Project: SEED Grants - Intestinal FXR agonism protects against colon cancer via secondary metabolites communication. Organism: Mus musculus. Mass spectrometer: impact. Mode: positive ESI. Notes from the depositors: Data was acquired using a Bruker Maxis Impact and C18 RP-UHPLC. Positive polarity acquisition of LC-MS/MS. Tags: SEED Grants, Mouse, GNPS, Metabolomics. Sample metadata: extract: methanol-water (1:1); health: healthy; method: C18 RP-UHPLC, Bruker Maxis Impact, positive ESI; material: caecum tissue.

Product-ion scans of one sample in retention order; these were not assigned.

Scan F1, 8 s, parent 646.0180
644.0108 100
646.0173 11
532.9991 6
331.2591 5
392.8943 5
323.1929 5
362.1845 4
486.7253 4
467.0193 4
520.8221 4
567.8735 4

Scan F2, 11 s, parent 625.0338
622.0285 100
623.0317 34
540.0058 14
477.9891 6
558.0154 6

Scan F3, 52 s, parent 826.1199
622.0286 100
188.0701 33
623.0317 14
205.0966 9
189.0730 4

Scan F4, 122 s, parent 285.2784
156.0795 100
183.0931 92
168.0785 46
229.0982 27
129.0665 13
166.0676 10
211.0902 10
283.1995 9
153.0822 9
169.0780 8
116.0690 7
126.0665 7
154.0537 7
149.0125 7
185.1046 7
228.9290 7
108.9599 6
173.1147 6
117.0735 6
192.9489 6
146.0583 6
130.0629 6

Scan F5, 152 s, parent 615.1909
337.1047 100
338.1023 25
301.0714 23
291.0579 9
139.0961 8
126.0494 8
144.0631 8
302.0742 8
454.0948 8
424.2931 8
231.0860 8
398.9567 7
491.7339 7
175.0750 7
478.1929 7
228.1431 6
439.1635 6
217.0833 6
386.1119 6
116.0711 6
610.7448 6
139.0509 6

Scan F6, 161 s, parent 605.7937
201.1224 100
229.1202 19
234.1442 16
340.1293 15
493.2572 12
263.1387 11
202.1312 9
406.2267 8
242.1537 8
325.1357 7
508.6836 7
240.0984 7
240.1357 7
173.0900 7
385.1754 7
343.1331 7
579.2501 7
207.0790 7
216.1373 7
290.0950 7
316.1483 7
596.3168 7

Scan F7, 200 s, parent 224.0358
178.0318 100
179.0380 79
224.0367 74
192.0114 19
180.0451 12
183.0030 11
209.0161 8
150.0368 5
160.0263 5

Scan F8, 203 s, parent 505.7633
120.0816 100
373.2120 39
267.1481 17
215.1363 16
103.0565 16
276.1529 15
277.1125 13
227.1029 11
136.0752 11
129.1043 10
249.1197 10
159.0813 9
219.1097 9
199.1107 9
147.1138 9
229.0531 8
474.2527 8
240.1317 8
258.1399 8
141.0637 7
121.0826 7
339.0642 7

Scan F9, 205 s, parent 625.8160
623.0319 100
622.0282 28
624.0322 26
541.0071 15
540.0052 9
187.1428 9
478.9914 5
413.9763 5

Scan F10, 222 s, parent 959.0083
430.2289 100
431.2341 20
246.1443 15
313.1494 14
295.1372 11
229.1203 11
744.3992 10
375.2022 9
446.2378 8
543.3128 7
316.1459 7
101.0701 6
201.1193 6
228.1318 6
216.1012 6
292.1300 6
297.1477 6
413.1992 6
211.1061 6
224.1077 6
412.2249 5
226.1232 5

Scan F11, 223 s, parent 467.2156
467.2132 100
110.0704 14
244.1217 14
408.1070 13
156.0800 12
188.0692 10
159.1171 9
286.1295 8
184.0726 7
235.1398 7
297.2218 7
166.0879 7
297.9882 7
139.0730 7
140.0340 7
204.9803 7
242.1265 7
465.2516 6
88.0398 6
122.0568 6
363.1603 6
141.0557 6

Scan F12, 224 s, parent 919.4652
136.0750 100
919.4587 72
237.1207 61
801.9235 49
236.0984 48
247.1055 45
134.0466 45
376.1519 43
235.0914 38
166.0878 32
175.0916 32
262.1463 32
173.1323 29
332.1635 29
213.1580 29
192.1003 27
412.2458 27
488.2134 26
625.3398 26
271.1315 25
102.0540 25
208.1006 25

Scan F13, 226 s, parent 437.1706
378.0959 100
379.0985 26
420.1478 18
390.1501 13
366.0948 11
349.0729 10
350.0645 8
346.0721 6
181.0467 6
437.1745 6
201.1217 5
335.0844 5
316.0576 5
233.0717 5
323.0852 5
220.0682 5
348.0843 5
393.1571 4
318.0459 4

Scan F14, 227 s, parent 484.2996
484.3013 100
110.0762 21
438.2953 20
156.0759 14
439.3004 14
481.3692 12
157.1378 10
120.0831 10
139.1118 9
465.3218 9
433.2693 9
205.0472 9
266.1451 9
464.3202 9
170.0560 8
171.1139 8
157.0954 8
268.1525 8
218.1334 8
98.0964 8
298.6944 8
422.2066 7

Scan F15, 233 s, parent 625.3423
622.0283 100
623.0317 32
540.0053 14
477.9878 6
558.0146 4
393.9694 4

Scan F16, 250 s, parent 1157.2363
372.1877 100
226.1194 18
589.3116 14
355.1575 13
373.1938 12
147.0838 12
442.2238 11
945.9190 11
651.3004 9
115.0898 9
501.2462 9
726.3356 8
785.3176 8
425.1997 8
275.1327 8
315.1322 8
776.2798 8
1027.4709 8
257.1281 8
1064.9529 8
482.2469 8
241.0847 7

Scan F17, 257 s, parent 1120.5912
415.2520 100
197.1253 29
416.2599 28
219.1353 25
169.1340 23
626.2486 12
616.2612 11
297.1526 10
472.2114 9
298.1728 9
254.1524 9
502.3188 8
242.1458 8
528.3361 8
417.2573 8
433.2550 8
685.3424 8
1109.1494 8
314.2058 8
195.0684 8
198.1320 7
220.1354 7

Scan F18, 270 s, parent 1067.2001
351.2032 100
1011.4921 99
912.4169 68
498.3284 61
799.3444 54
203.1373 51
296.1947 49
1012.4822 48
136.0749 47
323.2053 37
197.1256 37
169.1340 37
457.2171 35
506.2504 35
201.1206 34
506.7500 33
456.7105 33
367.2352 30
185.1642 29
1013.4927 29
120.0795 25
499.3290 24

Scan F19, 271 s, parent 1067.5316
351.2025 100
1011.4973 63
296.1942 49
352.2057 44
129.1005 43
159.0903 39
203.1377 39
169.1314 37
799.3293 35
323.2059 32
136.0761 30
912.4117 30
498.3353 25
302.2046 25
120.0788 24
195.1117 23
506.7468 23
252.1343 23
197.1280 22
229.1197 22
171.1107 22
201.1241 21

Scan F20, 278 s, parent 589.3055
466.2303 100
464.2143 55
465.2219 27
299.1378 25
467.2327 20
589.2979 10
348.2100 9
421.2367 9
392.1920 7
406.2133 7
346.1886 6
129.1002 5
217.1327 5
447.2295 4

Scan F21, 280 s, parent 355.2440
355.2422 100
353.2297 42
119.0909 10
93.0740 10
157.1001 10
273.1834 9
117.0736 8
319.1892 8
273.2100 8
97.1000 8
139.1075 8
173.1371 7
263.0529 7
125.0169 7
211.1443 7
101.0590 7
133.1036 6
221.1880 6
137.9686 6
136.0842 6
160.0837 6
166.0822 6

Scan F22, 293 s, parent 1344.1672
1344.1653 100
555.2787 32
456.2079 27
684.3203 27
864.4047 26
1140.5518 23
977.4892 19
1211.5874 16
815.3525 14
547.2812 14
385.1714 14
1212.5997 13
763.3507 12
987.4449 11
764.3597 11
676.3256 11
916.4057 10
457.2147 10
1250.5684 10
169.0969 10
309.1559 10
1249.5734 10

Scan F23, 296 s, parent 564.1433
564.1451 100
505.1327 68
506.1329 23
446.1142 7
507.1333 6
562.1512 5
503.1342 4

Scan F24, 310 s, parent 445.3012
445.3047 100
287.1951 9
163.0979 9
147.1147 9
145.0994 7
211.1608 6
226.1214 6
161.1384 6
173.0942 6
109.1016 6
181.1224 6
224.1152 6
244.1406 6
281.1484 6
364.1279 5
144.0930 5
323.0742 5
216.1825 5
220.0994 5
353.0232 5
272.1956 5
427.2924 5

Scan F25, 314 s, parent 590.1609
590.1594 100
531.1469 54
532.1506 17
588.1655 7
472.1334 5
533.1515 3

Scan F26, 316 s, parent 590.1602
590.1594 100
531.1469 49
532.1509 16
588.1663 6
533.1505 3
529.1514 3
472.1283 3

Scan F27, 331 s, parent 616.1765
616.1763 100
557.1629 37
558.1661 12
614.1821 6
555.1702 3
498.1479 2
559.1674 2

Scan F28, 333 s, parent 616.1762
616.1758 100
557.1630 46
558.1652 17
614.1818 6
498.1486 3
555.1669 3
559.1691 3

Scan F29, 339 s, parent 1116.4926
616.1786 100
159.0942 34
617.1782 30
120.0823 25
129.1038 24
136.0770 23
204.0842 19
618.1836 18
215.1369 15
495.3098 13
126.0546 11
1001.5574 11
201.1247 11
213.1562 10
644.0094 10
217.0810 10
614.1836 10
183.1543 9
169.0650 9
168.0669 9
205.0947 8
983.5385 8

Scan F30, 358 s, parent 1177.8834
357.2779 100
358.2809 28
375.2897 15
785.5851 8
339.2650 8
359.2827 4
355.2615 4

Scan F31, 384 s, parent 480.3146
325.2750 100
477.3083 62
93.0760 59
84.0834 57
213.1684 48
169.0183 47
125.0015 47
187.0259 46
236.1965 46
185.1113 42
389.3349 42
441.1825 42
109.1002 39
276.0675 39
299.0663 39
423.3206 39
266.2800 38
291.1126 38
203.1749 36
300.1396 36
149.0936 35
184.0707 35

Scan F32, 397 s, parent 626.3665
292.2997 100
623.0323 83
534.3193 34
286.0683 30
624.0305 28
390.2772 14
535.3212 11
243.0244 11
293.3022 11
541.0070 8
310.3061 8
184.0374 7
207.0063 7
626.3636 6
391.2820 4
478.9978 4
560.0247 4

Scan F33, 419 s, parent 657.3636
207.0053 100
317.0637 44
173.0240 37
281.0391 31
243.0264 23
109.0298 20
225.0153 19
155.0109 16
171.0063 12
654.3890 10
299.0550 9
97.0295 6
183.0054 6
189.0182 6
111.0442 6
244.0252 6
173.0543 6
245.0497 5
244.1549 5
318.0679 5
437.4951 5
98.9891 5

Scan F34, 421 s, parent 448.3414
402.3338 100
448.3384 66
161.0592 54
164.0695 37
403.3387 21
193.0495 20
385.3069 18
404.3441 17
194.0520 17
149.0948 15
123.0461 15
149.0581 14
165.0584 14
163.0623 13
152.0691 13
207.0653 12
203.0711 11
171.0811 10
175.0760 10
371.2932 10
147.0452 10
268.3020 9

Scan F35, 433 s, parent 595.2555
551.2651 100
552.2686 48
553.2745 17
477.2276 7
317.2044 5
533.2646 5
478.2557 4

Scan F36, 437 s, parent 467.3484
467.3507 100
171.1137 12
294.3073 12
255.2095 11
165.0539 9
177.1613 9
95.0864 8
189.1609 7
117.0931 6
243.0965 6
132.1069 6
295.3159 6
328.2866 6
107.0867 6
157.0999 6
173.0516 6
179.0402 5
193.1569 5
343.1681 5
182.0915 5
243.2176 5
149.1367 5

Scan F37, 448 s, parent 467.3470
467.3499 100
368.3499 26
311.2918 16
194.9259 9
121.1126 8
369.3632 7
274.1108 7
128.9879 7
309.2575 7
147.1041 6
111.1211 6
339.2798 6
135.1161 6
123.1179 6
163.1471 6
149.1291 6
197.1371 6
226.1228 5
325.1309 5
125.1272 5
133.0979 5
404.1601 5

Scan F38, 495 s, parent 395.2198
174.9899 100
189.0049 87
170.9944 32
191.0009 31
173.0099 29
177.0053 29
148.9613 27
203.0211 24
191.0184 24
176.9851 22
195.0681 22
158.9933 22
116.9841 21
116.9725 20
185.0106 20
130.9996 18
161.0098 17
156.9770 16
187.0260 15
181.0530 14
349.1879 14
150.9579 14

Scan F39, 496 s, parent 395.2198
174.9904 100
189.0059 92
173.0108 37
177.0043 36
116.9730 34
176.9853 31
191.0009 29
203.0226 29
209.0823 25
185.0109 25
367.1985 23
156.9792 23
170.9940 21
130.9990 20
191.0178 19
199.0286 19
171.0322 17
157.0148 17
145.0144 17
148.9636 17
149.0109 16
181.0527 16

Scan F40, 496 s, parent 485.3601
485.3588 100
187.0351 15
483.3668 6
188.0402 5
483.3075 5
468.3153 4
166.9866 4
482.2626 4
455.1583 3
359.0024 3
411.1920 3
192.1902 3
245.8817 3
483.4064 3
221.1148 3
369.1842 3
467.3433 3
312.2509 3
335.2501 3
353.2837 3
367.1906 3
186.9504 3

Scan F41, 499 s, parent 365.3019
365.3014 100
131.0012 21
203.0239 21
185.0121 17
159.0097 17
151.0048 13
142.9988 13
190.9975 12
174.9917 12
140.9936 11
149.0071 11
153.9937 11
171.0305 10
185.0326 9
157.0117 9
187.0070 9
171.1104 8
121.0270 8
179.0003 8
130.9811 7
161.0111 7
152.1173 7

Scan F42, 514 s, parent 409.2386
189.0040 100
174.9904 89
147.1183 62
205.0150 60
176.9870 53
185.0113 46
171.0302 45
162.9901 44
157.0144 43
203.0229 41
175.0141 40
116.9844 38
187.0035 37
186.2245 35
184.0777 35
253.1982 35
219.8811 33
170.9988 33
114.9591 32
83.0861 31
173.0149 31
230.0899 31

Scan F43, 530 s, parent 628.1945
355.0683 100
299.0604 79
223.0630 71
225.0417 55
359.0270 49
356.0696 44
285.0070 43
300.0594 25
357.0685 22
303.0224 22
268.9810 21
373.0778 20
360.0255 18
281.0500 17
301.0576 16
226.0433 15
430.0867 15
304.0179 15
224.0609 14
429.0901 13
371.1023 13
266.9994 12

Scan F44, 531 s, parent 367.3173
367.3159 100
107.0878 9
109.1013 7
126.0559 7
203.1837 7
188.9756 7
205.0647 6
135.9693 6
91.0565 6
184.8605 6
182.9943 5
227.0407 5
179.0285 5
158.9823 5
200.0988 5
254.1297 5
269.1542 5
287.0790 5
115.9677 5

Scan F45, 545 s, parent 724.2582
683.2304 100
684.2324 42
685.2325 41
686.2315 10
101.0707 9
667.2007 4

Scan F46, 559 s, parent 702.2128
355.0692 100
299.0606 61
223.0625 58
359.0303 52
285.0098 29
225.0438 29
357.0649 27
429.0914 24
371.1028 21
300.0631 20
356.0681 20
303.0211 20
167.0553 18
373.0795 16
360.0260 16
286.0088 13
281.0483 11
431.0863 10
301.0604 9
430.0936 9
267.0005 9
341.0180 8

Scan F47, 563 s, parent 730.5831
264.2682 100
265.2706 20
252.2691 19
532.5067 16
282.2814 8
551.5198 6
550.5206 6
520.5015 4
283.2789 4

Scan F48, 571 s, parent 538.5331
538.5311 100
282.2775 14
300.2877 9
301.2901 4
121.0997 2
284.2898 2
207.2124 2
342.3229 2
365.1608 2
270.2835 2
307.0234 2
536.5034 2
390.9782 1
504.4813 1
215.1104 1
225.0891 1
177.1109 1
309.0974 1
124.1016 1
151.0973 1
250.1103 1
110.0953 1

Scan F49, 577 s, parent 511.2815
142.9390 100
177.1702 9
160.9508 8
264.2719 7
240.2681 7
323.2005 7
380.1313 7
185.0804 6
176.9689 6
185.9465 6
185.8851 6
258.1711 5
237.2238 5

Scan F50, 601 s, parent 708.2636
667.2363 100
669.2386 53
668.2394 33
685.2489 14
651.2073 14
670.2329 9
671.2260 8
668.7364 6
686.2531 6
653.2164 4

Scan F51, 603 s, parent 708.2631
667.2354 100
669.2338 61
668.2381 49
670.2352 13
685.2561 12
651.1962 11
653.2033 7
671.2133 6
668.7432 5
415.1115 4

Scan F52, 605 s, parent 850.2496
355.0686 100
299.0609 51
371.1009 37
356.0687 35
359.0262 34
429.0882 21
285.0095 18
373.0839 17
223.0623 16
360.0322 15
281.0544 11
357.0671 11
372.1023 10
446.1183 10
297.0853 9
167.0549 8
375.0782 8
300.0577 8
415.0409 8
445.1206 8
301.0587 7
225.0488 7

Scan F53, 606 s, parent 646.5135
232.1331 100
204.1018 17
646.5179 11
233.1363 8
630.4843 7
578.5093 6
175.1322 6
621.4183 5
579.5215 5
505.3271 4

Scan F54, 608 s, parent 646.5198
232.1332 100
233.1363 20
204.1010 18
505.3349 11
646.5164 11
467.3038 6
205.1083 6
621.4164 5
380.2502 5
165.0875 5
409.7700 5
447.2860 5
332.2177 4
117.0898 4

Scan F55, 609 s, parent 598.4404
598.4406 100
356.2159 83
357.2197 34
596.5914 8
497.3922 7
197.1315 7
582.4475 6
328.2195 6
122.0987 6
191.1055 5
302.8268 5
349.3157 5
359.3488 5
370.2408 5
260.8203 5
277.9124 5
374.2230 4
203.1069 4
299.1134 4
214.0192 4
235.0718 4

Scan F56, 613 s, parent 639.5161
639.5148 100
175.1479 7
363.2418 6
242.2891 5
251.2367 5
161.0675 5
115.0356 5
438.7799 5
138.0617 5
247.0879 5
228.0335 5
337.0938 5
473.0666 5
175.0351 5
637.4406 4
320.1003 4
210.0527 4
409.2550 4
259.1213 4
134.0206 4

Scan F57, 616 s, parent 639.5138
639.5181 100
353.2637 8
354.2722 4
339.2649 3
128.0718 2
356.2888 2
310.2017 2
119.0050 2
301.0050 2
140.0676 2
115.0345 2
309.2419 2
340.2637 2
315.3045 2
487.3454 2

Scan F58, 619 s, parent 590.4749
590.4747 100
348.2493 12
349.2568 3
533.4540 3
587.5497 2
309.2684 2
137.0959 2
138.9035 2
332.2722 2
365.3542 2
165.1322 2
406.2388 2
251.0089 2
216.9305 1

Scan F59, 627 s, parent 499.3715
133.0226 100
499.3738 83
411.3201 12
231.9905 4

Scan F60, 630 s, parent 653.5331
653.5319 100
353.2621 12
265.2680 5
339.2473 4
493.6572 3
540.3676 3
323.2263 2
592.9767 2
408.3821 2
365.2137 2

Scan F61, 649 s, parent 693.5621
693.5623 100
353.2664 11
363.2958 1
572.6827 1
677.7344 1
690.5858 1
354.2691 1
115.0397 1
529.1293 1

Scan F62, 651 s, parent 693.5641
693.5641 100
353.2690 9
354.2733 3
379.2909 3
176.0347 2
602.5010 2
366.2952 2
196.8607 2
132.9922 2
184.8897 2
80.9437 2
293.9868 1
363.2813 1
691.4836 1

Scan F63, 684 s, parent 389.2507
389.2482 100
387.2260 28
387.2691 13
164.1077 8
172.9803 7
311.1565 7
129.0666 7
203.1780 6
318.1919 5
321.1408 5
223.9945 5
